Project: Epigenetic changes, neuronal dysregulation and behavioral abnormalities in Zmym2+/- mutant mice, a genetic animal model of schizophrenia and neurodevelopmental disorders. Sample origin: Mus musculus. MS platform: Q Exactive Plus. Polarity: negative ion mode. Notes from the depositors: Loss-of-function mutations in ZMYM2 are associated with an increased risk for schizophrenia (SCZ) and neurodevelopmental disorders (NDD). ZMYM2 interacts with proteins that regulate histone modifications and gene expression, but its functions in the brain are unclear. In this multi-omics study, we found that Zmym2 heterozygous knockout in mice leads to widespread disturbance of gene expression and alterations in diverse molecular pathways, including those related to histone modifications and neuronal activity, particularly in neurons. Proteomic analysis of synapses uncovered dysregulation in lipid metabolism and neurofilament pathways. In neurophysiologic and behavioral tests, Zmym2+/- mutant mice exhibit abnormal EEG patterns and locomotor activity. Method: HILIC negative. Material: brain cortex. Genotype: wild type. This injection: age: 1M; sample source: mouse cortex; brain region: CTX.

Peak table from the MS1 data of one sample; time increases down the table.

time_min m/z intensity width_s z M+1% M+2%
3.77 292.892 5.0e5 2 - - -
3.77 268.902 4.7e5 2 - - -
3.77 310.903 4.5e5 2 - - -
3.77 288.909 3.6e5 2 - - -
3.77 182.997 1.7e5 2 - - -
3.78 92.928 6.5e5 1 - - -
3.78 208.985 5.0e5 3 - - -
3.78 209.934 3.3e5 10 - - -
3.78 362.158 1.8e5 3 - - -
3.78 287.912 1.6e5 3 - - -
3.78 283.006 1.4e5 4 - - -
3.78 210.932 1.2e6 10 - - -
3.78 183.963 5.0e5 5 - - -
3.78 98.025 4.4e5 10 - - -
3.78 189.004 3.3e5 3 - - -
3.78 122.976 3.2e5 11 - - -
3.78 73.029 2.3e5 4 - - -
3.78 485.132 2.0e5 6 - - -
3.78 469.112 1.7e5 1 - - -
3.78 168.837 1.7e5 11 - - -
3.78 155.947 1.4e5 7 - - -
3.79 181.966 1.4e6 5 - - -
3.79 145.068 6.6e5 4 - - -
3.79 199.073 3.7e5 3 - - -
3.79 170.834 2.6e5 10 - - -
3.79 201.088 2.4e5 3 - - -
3.79 72.993 2.3e5 6 - - -
3.80 125.036 1.2e6 2 - - -
3.80 94.925 8.1e5 2 - - -
3.80 128.999 7.1e5 1 - - -
3.80 217.120 5.4e5 3 - - -
3.80 380.147 4.0e5 4 - - -
3.80 129.019 3.6e5 3 - - -
3.80 136.892 3.3e5 11 - - -
3.80 187.109 2.7e5 5 - - -
3.80 332.147 2.3e5 4 - - -
3.80 219.846 2.0e5 1 - - -
3.80 257.819 1.6e5 2 - - -
3.80 290.089 1.6e5 3 - - -
3.80 250.094 4.0e5 4 - - -
3.80 135.031 3.4e5 3 - - -
3.80 466.312 1.9e5 3 - - -
3.80 274.141 1.8e5 6 - - -
3.81 72.943 9.0e5 2 - - -
3.81 244.131 3.1e5 3 - - -
3.81 171.028 2.2e5 8 - - -
3.81 203.020 1.5e6 6 1 12 16
3.81 254.034 9.9e5 6 - - -
3.81 267.074 9.8e5 8 1 11 -
3.81 164.039 7.6e5 7 - - -
3.81 154.062 5.4e5 5 - - -
3.81 270.976 4.7e5 8 - - -
3.81 116.035 3.1e5 4 - - -
3.81 249.038 2.7e5 7 - - -
3.81 389.168 2.4e5 4 - - -
3.81 252.066 2.3e5 4 - - -
3.81 155.046 1.7e5 7 - - -
3.81 241.006 1.5e5 3 - - -
3.81 155.002 1.4e5 10 - - -
3.82 74.025 1.1e6 4 - - -
3.82 187.049 2.3e5 3 - - -
3.82 154.018 1.9e5 4 - - -
3.82 523.241 1.7e5 4 - - -
3.82 304.946 1.7e5 5 - - -
3.82 146.983 1.6e5 6 - - -
3.82 94.925 1.0e6 2 - - -
3.82 143.046 1.4e5 6 - - -
3.83 92.928 1.6e6 4 - - -
3.83 300.987 2.5e5 4 - - -
3.83 513.300 1.6e5 3 - - -
3.83 223.017 2.8e5 4 - - -
3.83 247.014 1.5e5 8 - - -
3.83 74.025 1.7e6 1 - - -
3.83 313.006 4.1e5 4 - - -
3.84 72.943 8.0e5 2 - - -
3.84 201.038 5.8e5 6 - - -
3.84 148.991 3.4e5 6 - - -
3.84 163.840 2.9e5 7 - - -
3.84 173.093 1.8e5 6 - - -
3.84 327.016 1.3e5 6 - - -
3.84 94.925 1.3e6 1 - - -
3.84 160.062 6.6e5 6 - - -
3.84 106.981 6.0e5 3 - - -
3.84 115.021 4.2e5 7 - - -
3.84 97.965 1.5e5 6 - - -
3.85 128.999 1.4e6 5 - - -
3.85 195.811 1.0e6 7 - - -
3.85 134.895 9.9e5 11 - - -
3.85 222.012 8.8e5 4 - - -
3.85 247.041 6.1e5 8 - - -
3.85 334.083 5.9e5 6 - - -
3.85 321.131 5.7e5 6 - - -
3.85 162.839 5.0e5 7 - - -
3.85 526.352 4.7e5 4 1 20 -
3.85 293.034 4.0e5 4 - - -
3.85 165.838 2.8e5 7 - - -
3.85 280.979 2.5e5 6 - - -
3.85 318.131 2.3e5 5 - - -
3.85 176.844 1.6e5 1 - - -
3.85 161.057 1.5e5 5 - - -
3.85 317.059 1.5e5 6 - - -
3.85 444.242 1.5e5 7 - - -
3.85 189.034 1.4e5 5 - - -
3.85 126.020 1.5e6 2 - - -
3.85 197.808 1.2e6 7 - - -
3.85 130.996 8.1e5 7 - - -
3.85 225.026 8.1e5 7 - - -
3.85 227.023 3.2e5 6 - - -
3.85 203.104 2.4e5 5 - - -
3.85 194.994 2.3e5 3 - - -
3.86 70.946 1.1e6 7 - - -
3.86 128.029 3.0e5 3 - - -
3.86 584.245 1.9e5 4 - - -
3.86 132.993 1.8e5 7 - - -
3.86 463.265 1.4e5 8 - - -
3.86 236.106 1.3e5 4 - - -
3.86 94.925 1.2e6 1 - - -
3.86 129.019 1.0e6 2 - - -
3.86 325.019 2.7e5 8 - - -
3.86 465.306 2.3e5 4 - - -
3.86 583.285 2.0e5 4 - - -
3.87 131.046 1.0e6 2 - - -
3.87 364.913 1.8e5 5 - - -
3.87 546.304 1.6e5 3 - - -
3.87 305.069 1.4e5 7 - - -
3.87 72.943 9.6e5 3 - - -
3.87 160.842 4.7e5 7 - - -
3.87 344.147 2.9e5 7 - - -
3.87 110.985 2.1e5 4 - - -
3.87 74.940 2.0e5 6 - - -
3.87 339.035 1.8e5 5 - - -
3.87 146.867 1.7e5 5 - - -
3.87 164.836 1.4e5 6 - - -
3.87 525.349 1.2e6 5 - - -
3.87 526.286 8.5e5 4 1 25 26
3.87 223.029 7.8e5 7 - - -
3.87 582.282 5.5e5 4 - - -
3.87 128.030 4.7e5 2 - - -
3.87 464.303 4.5e5 4 - - -
3.87 293.176 3.4e5 7 1 22 -
3.87 350.110 3.3e5 7 - - -
3.87 461.268 3.2e5 5 1 26 -
3.87 584.279 2.2e5 3 - - -
3.87 319.056 2.0e5 7 - - -
3.87 208.846 1.3e5 7 - - -
3.87 505.276 1.3e5 3 - - -
3.88 96.922 2.7e5 8 - - -
3.88 219.101 1.9e5 3 - - -
3.88 132.868 1.3e5 8 - - -
3.89 487.284 4.8e5 8 - - -
3.89 531.323 4.3e5 6 1 33 -
3.89 135.032 3.1e5 4 - - -
3.89 503.279 2.5e5 8 1 36 -
3.89 504.304 2.3e5 4 - - -
3.89 296.081 2.0e5 2 - - -
3.89 210.843 1.8e5 7 - - -
3.89 470.258 1.4e5 7 - - -
3.89 185.022 1.6e6 4 1 7 -
3.89 94.925 1.4e6 2 - - -
3.89 174.017 4.5e5 5 - - -
3.89 231.099 4.5e5 3 - - -
3.89 278.070 3.3e5 3 - - -
3.89 152.884 2.8e5 8 - - -
3.89 217.790 2.6e5 4 - - -
3.89 304.152 2.2e5 6 - - -
3.89 218.415 2.2e5 4 - - -
3.89 268.801 1.9e5 4 - - -
3.89 188.076 1.8e5 4 - - -
3.89 361.174 1.7e5 4 - - -
3.89 211.931 1.4e5 6 - - -
3.90 199.805 6.7e5 7 - - -
3.90 254.080 2.3e5 3 - - -
3.90 321.081 2.1e5 3 - - -
3.90 489.281 2.1e5 3 - - -
3.90 212.024 2.0e5 4 - - -
3.90 292.086 2.0e5 3 - - -
3.90 172.830 1.9e5 8 - - -
3.90 260.060 1.7e5 3 - - -
3.90 247.094 1.5e5 4 - - -
3.90 100.040 1.9e5 9 - - -
3.90 144.870 1.7e5 8 - - -
3.90 488.287 1.5e5 7 - - -
3.90 201.802 1.4e5 4 - - -
3.90 94.925 1.2e6 2 - - -
3.90 322.078 8.5e5 3 - - -
3.90 190.044 2.9e5 4 - - -
3.90 400.055 2.4e5 2 - - -
3.90 111.020 1.7e5 4 - - -
3.90 529.294 1.5e5 2 - - -
3.90 372.971 1.4e5 2 - - -
3.90 270.798 1.4e5 7 - - -
3.90 268.086 1.4e5 4 - - -
3.91 114.020 1.5e6 4 1 5 -
3.91 217.083 1.2e6 5 - - -
3.91 204.088 5.4e5 5 - - -
3.91 145.014 5.3e5 22 - - -
3.91 173.057 4.8e5 4 - - -
3.91 345.142 4.7e5 3 - - -
3.91 203.068 3.9e5 3 - - -
3.91 95.025 2.6e5 4 - - -
3.91 150.887 2.4e5 6 - - -
3.91 125.072 1.9e5 3 - - -
3.91 169.062 1.8e5 3 - - -
3.91 219.846 1.7e5 1 - - -
3.91 72.046 1.4e5 3 - - -
3.91 76.970 4.7e5 12 - - -
3.91 99.009 4.0e5 5 - - -
3.91 190.072 1.8e5 4 - - -
3.91 115.004 1.5e5 16 - - -
3.92 124.999 9.6e5 2 1 16 -
3.92 286.912 1.7e6 2 - - -
3.92 233.924 1.4e6 2 1 10 8
3.92 292.892 1.4e6 2 - - -
3.92 310.902 1.3e6 2 - - -
3.92 234.922 1.0e6 2 - - -
3.92 288.909 7.6e5 2 - - -
3.92 246.941 6.5e5 2 - - -
3.92 268.902 4.4e5 2 - - -
3.92 311.902 3.1e5 1 - - -
3.92 294.889 2.1e5 2 - - -
3.92 364.890 2.1e5 2 - - -
3.92 270.898 2.1e5 1 - - -
3.92 287.912 2.0e5 2 - - -
3.92 346.879 1.7e5 2 1 25 60
3.92 312.899 1.5e5 2 - - -
3.93 370.869 3.8e5 2 1 28 -
3.93 119.947 3.3e5 4 - - -
3.93 83.014 2.9e5 11 - - -
3.93 293.891 2.5e5 2 - - -
3.93 143.035 1.6e5 5 - - -
3.93 73.029 3.9e5 3 - - -
3.93 130.087 3.4e5 17 - - -
3.93 147.030 2.3e5 10 - - -
3.93 229.008 2.0e5 2 - - -
3.94 124.999 1.4e6 2 - - -
3.94 123.992 1.3e6 3 - - -
3.94 300.040 2.9e5 5 1 13 -
3.94 185.994 1.1e6 3 1 6 32
3.94 158.912 6.6e5 49 - - -
3.94 130.040 6.0e5 2 - - -
3.94 76.970 5.9e5 2 - - -
3.94 97.988 5.7e5 2 - - -
3.94 99.009 5.6e5 2 - - -
3.94 208.985 2.5e5 12 - - -
3.94 302.001 2.4e5 3 - - -
3.95 111.009 2.3e5 9 - - -
3.95 94.981 6.1e5 3 - - -
3.95 95.997 2.3e5 10 - - -
3.96 213.013 1.3e6 3 - - -
3.96 279.060 1.2e6 2 1 13 -
3.96 104.035 9.4e5 1 - - -
3.96 275.032 2.3e5 3 - - -
3.96 150.017 2.0e5 3 - - -
3.96 95.025 1.5e5 3 - - -
3.96 73.030 6.1e5 5 - - -
3.96 282.071 3.6e5 3 1 12 -
3.96 210.039 2.3e5 3 - - -
3.96 296.087 1.5e5 3 - - -
3.97 85.030 8.6e5 3 - - -
3.97 103.040 4.8e5 4 - - -
3.97 124.999 1.5e6 2 - - -
3.97 183.024 5.9e5 56 - - -
3.97 97.988 5.4e5 2 - - -
3.97 119.035 1.5e6 3 - - -
3.97 123.992 1.3e6 2 - - -
3.99 85.030 9.7e5 1 - - -
3.99 101.024 5.9e5 6 - - -
3.99 160.912 5.6e5 71 - - -
3.99 152.996 4.3e5 6 - - -
3.99 149.046 4.2e5 4 1 8 -
3.99 216.024 2.5e5 5 - - -
3.99 255.060 1.3e5 3 - - -
4.00 185.013 6.9e5 5 - - -
4.00 191.020 1.7e6 6 1 7 2
4.00 99.009 1.3e6 5 1 5 -
4.00 85.030 1.2e6 3 1 6 -
4.00 76.970 8.2e5 4 - - -
4.00 183.987 2.9e5 5 - - -
4.00 213.997 2.3e5 4 - - -
4.00 75.009 2.0e5 3 - - -
4.01 124.999 1.5e6 2 - - -
4.01 123.992 1.4e6 3 - - -
4.01 116.035 5.0e5 6 - - -
4.01 122.976 2.6e5 8 - - -
4.01 302.055 2.0e5 8 - - -
4.01 230.040 1.3e5 7 - - -
4.01 231.024 2.9e5 3 - - -
4.01 106.981 1.5e5 4 - - -
4.02 136.937 1.4e5 4 - - -
4.02 124.999 1.4e6 1 - - -
4.03 411.306 4.7e5 5 - - -
4.03 307.115 3.6e5 6 - - -
4.03 101.024 6.3e5 3 - - -
4.03 365.136 3.4e5 5 1 20 -
4.03 130.023 3.1e5 2 - - -
4.03 253.131 2.7e5 5 1 12 -
4.03 140.012 1.5e5 6 - - -
4.04 155.992 3.3e5 11 - - -
4.04 73.029 3.2e5 1 - - -
4.04 333.050 1.4e6 5 1 11 -
4.04 123.992 1.4e6 5 - - -
4.04 99.009 7.2e5 2 - - -
4.04 101.024 5.5e5 1 - - -
4.04 72.009 4.0e5 5 - - -
4.04 122.976 3.1e5 1 - - -
4.04 272.087 2.1e5 7 1 14 -
4.04 134.046 1.8e5 4 - - -
4.04 127.999 1.7e5 7 - - -
4.04 323.092 1.4e5 5 - - -
4.05 75.009 5.4e5 2 - - -
4.05 186.039 5.8e5 7 - - -
4.05 199.073 2.8e5 5 - - -
4.06 173.009 1.1e6 13 1 7 -
4.06 154.062 5.5e5 8 1 9 -
4.06 105.039 4.8e5 6 - - -
4.06 73.030 2.7e5 2 - - -
4.06 161.994 2.4e5 7 - - -
4.06 155.083 1.4e5 4 - - -
4.06 256.050 1.4e5 5 - - -
4.06 122.976 2.9e5 2 - - -
4.07 253.021 2.6e5 16 - - -
4.07 173.057 3.3e5 5 - - -
4.07 142.999 2.6e5 16 - - -
4.08 75.009 1.1e6 2 - - -
4.08 72.009 2.9e5 2 - - -
4.08 280.104 1.5e5 6 - - -
4.09 168.963 1.3e6 19 - - -
4.09 146.966 1.2e6 12 - - -
4.09 189.013 9.6e5 6 - - -
4.09 334.126 3.1e5 6 - - -
4.09 122.976 3.1e5 2 - - -
4.09 136.937 1.5e5 12 - - -
4.10 76.970 8.7e5 3 - - -
4.10 94.981 6.8e5 6 - - -
4.10 130.087 2.9e5 6 - - -
4.10 179.056 2.6e5 28 - - -
4.11 94.981 6.6e5 8 - - -
4.11 211.002 2.8e5 5 - - -
4.11 122.976 2.7e5 2 - - -
4.12 73.030 2.7e5 2 - - -
4.13 112.052 8.3e5 30 - - -
4.13 97.988 5.3e5 2 - - -
4.13 188.971 1.8e5 17 - - -
4.15 124.007 8.3e5 2 - - -
4.15 285.047 2.7e5 18 - - -
4.15 117.019 4.8e5 2 - - -
4.15 469.101 1.8e5 13 1 26 -
4.16 189.997 3.9e5 5 - - -
4.16 450.094 2.9e5 18 - - -
4.16 76.970 8.1e5 4 - - -
4.17 97.988 5.8e5 3 - - -
4.17 123.992 1.2e6 3 - - -
4.17 248.003 8.9e5 6 - - -
4.17 383.115 1.4e5 6 - - -
4.18 187.982 8.6e5 6 - - -
4.18 230.115 1.3e5 5 - - -
4.18 174.962 1.4e5 18 - - -
4.18 239.115 1.3e5 6 - - -
4.19 135.024 2.9e5 3 - - -
4.19 263.039 1.4e5 4 - - -
4.19 102.056 5.6e5 2 - - -
4.19 97.988 5.6e5 1 - - -
4.19 101.024 4.7e5 3 - - -
4.19 130.088 3.3e5 19 - - -
4.20 164.028 4.4e5 6 - - -
4.20 452.094 2.2e5 11 - - -
4.20 349.040 1.8e5 4 - - -
4.20 358.947 1.4e5 10 - - -
4.20 124.999 1.4e6 5 - - -
4.20 72.993 1.9e5 4 - - -
4.21 76.970 7.3e5 3 - - -
4.22 175.025 3.1e5 5 - - -
4.22 261.029 1.6e5 4 - - -
4.22 261.023 1.3e5 6 - - -
4.22 117.019 8.1e5 4 - - -
4.22 124.999 1.3e6 2 - - -
4.22 87.009 6.1e5 2 - - -
4.22 266.088 2.1e5 5 - - -
4.22 74.025 1.8e5 5 - - -
4.23 174.041 7.3e5 5 - - -
4.23 102.056 6.1e5 18 - - -
4.23 73.030 2.7e5 4 - - -
4.23 321.045 6.2e5 5 1 13 -
4.24 143.992 3.6e5 14 - - -
4.24 451.091 1.1e6 20 - - -
4.24 97.988 5.7e5 5 - - -
4.25 117.019 1.2e6 2 - - -
4.25 72.993 4.0e5 3 - - -
4.26 71.014 1.2e6 6 - - -
4.26 87.009 1.1e6 2 - - -
4.26 117.019 1.5e6 1 - - -
4.26 157.012 3.0e5 8 - - -
4.27 123.992 1.3e6 7 - - -
4.27 76.012 4.5e5 4 - - -
4.27 77.013 1.4e5 6 - - -
4.28 124.999 1.3e6 3 - - -
4.28 181.051 3.9e5 7 - - -
4.28 99.009 3.2e5 7 - - -
4.28 279.053 1.9e5 4 - - -
4.28 117.019 1.6e6 4 1 7 -
